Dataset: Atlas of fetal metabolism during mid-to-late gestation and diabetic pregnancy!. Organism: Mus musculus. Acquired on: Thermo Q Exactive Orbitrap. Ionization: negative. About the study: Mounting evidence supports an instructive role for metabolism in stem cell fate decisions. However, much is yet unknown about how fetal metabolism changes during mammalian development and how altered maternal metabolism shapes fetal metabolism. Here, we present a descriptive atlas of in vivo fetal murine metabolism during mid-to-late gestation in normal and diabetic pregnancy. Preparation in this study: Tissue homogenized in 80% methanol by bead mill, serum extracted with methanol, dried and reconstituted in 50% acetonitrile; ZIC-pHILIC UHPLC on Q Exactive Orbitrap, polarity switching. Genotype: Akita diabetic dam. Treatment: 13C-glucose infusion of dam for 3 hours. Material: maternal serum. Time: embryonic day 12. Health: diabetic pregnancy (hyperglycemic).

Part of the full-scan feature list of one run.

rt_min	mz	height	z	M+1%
3.51	233.9828	1.7e5	-	-
3.51	423.0881	1.4e5	1	20
3.51	385.9656	1.3e5	-	-
3.51	446.9914	1.3e5	1	20
3.51	259.0129	1.2e5	-	-
3.51	273.9755	5.1e4	-	-
3.51	212.9998	4.5e4	-	-
3.51	122.0230	3.6e4	-	-
3.51	431.1103	3.5e4	-	-
3.51	425.0096	2.9e4	-	-
3.51	132.0432	2.7e4	-	-
3.51	184.9527	2.6e4	-	-
3.51	462.9652	2.6e4	-	-
3.51	489.9385	2.4e4	-	-
3.51	507.9485	2.2e4	-	-
3.51	95.0035	2.2e4	-	-
3.51	338.0866	1.9e4	-	-
3.51	263.0470	1.7e4	-	-
3.51	479.1215	1.7e4	-	-
3.57	90.0172	2.2e5	-	-
3.57	132.0107	1.5e5	-	-
3.57	212.0093	4.1e4	-	-
3.57	200.0013	2.5e4	-	-
3.57	299.0885	2.4e4	-	-
3.57	432.1155	2.0e4	-	-
3.57	86.0231	1.7e4	-	-
3.57	160.9476	1.6e4	-	-
3.57	137.9388	1.4e4	-	-
3.62	218.1018	4.6e5	1	10
3.62	165.0540	1.8e5	-	-
3.62	198.9527	8.8e4	-	-
3.62	182.8987	7.3e4	-	-
3.62	119.0485	4.3e4	-	-
3.62	211.9216	4.3e4	-	-
3.62	341.0861	2.8e4	-	-
3.62	153.0175	2.6e4	-	-
3.62	253.1068	2.6e4	-	-
3.62	197.9562	2.4e4	-	-
3.62	184.8945	2.3e4	-	-
3.62	121.0641	2.2e4	-	-
